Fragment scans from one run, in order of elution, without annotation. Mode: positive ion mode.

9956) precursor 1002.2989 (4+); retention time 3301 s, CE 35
# m/z | intensité
969.9512 | 15
1923.6740 | 25
1930.5905 | 16
1947.1155 | 23
1987.2303 | 29
1987.9484 | 32
1991.0599 | 90
1994.9426 | 51
1996.6898 | 15
1998.4764 | 100

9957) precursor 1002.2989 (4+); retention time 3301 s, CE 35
# m/z | intensité
1873.3090 | 22
1934.2906 | 21
1956.0128 | 34
1985.2015 | 33
1987.3070 | 62
1993.5902 | 29
1994.6946 | 100
1996.5712 | 22
1998.0173 | 40
1998.7145 | 31

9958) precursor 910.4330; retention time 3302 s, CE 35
# m/z | intensité
279.0333 | 7
469.1516 | 4
539.2919 | 100
603.5710 | 4
604.2108 | 9
631.6725 | 31
632.2869 | 93
729.2897 | 8
854.7639 | 8
868.4096 | 10

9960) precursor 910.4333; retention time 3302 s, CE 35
# m/z | intensité
279.1083 | 6
469.1945 | 8
539.3082 | 50
604.2855 | 19
632.1440 | 100
652.3696 | 5
853.7056 | 2
864.1017 | 3
890.0135 | 7
892.3637 | 4

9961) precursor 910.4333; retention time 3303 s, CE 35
# m/z | intensité
279.2790 | 10
468.8965 | 9
539.2974 | 39
540.3115 | 61
604.2831 | 21
605.2307 | 23
632.1864 | 59
633.3099 | 100
653.4380 | 10
893.3080 | 12

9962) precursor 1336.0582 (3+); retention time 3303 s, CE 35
# m/z | intensité
1918.2897 | 9
1948.1775 | 13
1958.1018 | 12
1969.2094 | 100
1983.6648 | 69
1986.4796 | 16
1992.4520 | 9
1994.8632 | 75
1997.2345 | 51
1999.0436 | 34

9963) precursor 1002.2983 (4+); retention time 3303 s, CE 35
# m/z | intensité
1900.0515 | 18
1949.6334 | 40
1951.2836 | 87
1955.3522 | 29
1967.1708 | 26
1980.4017 | 20
1983.6864 | 100
1985.6185 | 57
1989.8041 | 22
1993.8893 | 27

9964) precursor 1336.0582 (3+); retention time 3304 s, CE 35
# m/z | intensité
1881.5387 | 59
1913.0297 | 73
1934.2831 | 51
1962.6667 | 52
1980.1041 | 81
1987.1288 | 79
1989.9753 | 65
1992.2487 | 42
1993.5354 | 100
1997.7703 | 78

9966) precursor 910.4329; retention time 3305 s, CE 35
# m/z | intensité
279.2065 | 8
469.1221 | 3
539.2979 | 54
604.2425 | 17
632.2516 | 100
652.1801 | 4

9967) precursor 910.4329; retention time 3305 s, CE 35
# m/z | intensité
279.1154 | 16
539.4720 | 18
540.3996 | 44
604.2581 | 12
605.3968 | 12
630.7115 | 3
632.2181 | 33
633.3091 | 100
840.0900 | 13
854.4373 | 5

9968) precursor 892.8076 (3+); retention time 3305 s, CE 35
# m/z | intensité
837.8707 | 63
935.8571 | 59
1093.5012 | 50
1256.2059 | 56
1869.3790 | 54
1956.2548 | 60
1967.2531 | 54
1971.6506 | 48
1980.3821 | 49
1984.1639 | 100

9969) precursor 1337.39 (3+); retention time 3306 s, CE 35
# m/z | intensité
1905.4059 | 16
1920.0004 | 21
1951.4899 | 43
1962.6232 | 28
1977.7581 | 67
1985.2795 | 18
1991.8459 | 34
1996.6599 | 57
1998.9065 | 28
1999.7321 | 100

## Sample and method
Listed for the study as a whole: food metagenome, blank sample
Mass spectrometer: LTQ-FT (Thermo Fisher Scientific)
This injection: food: Lactic acid bacteria beverages; organism: food metagenome
Data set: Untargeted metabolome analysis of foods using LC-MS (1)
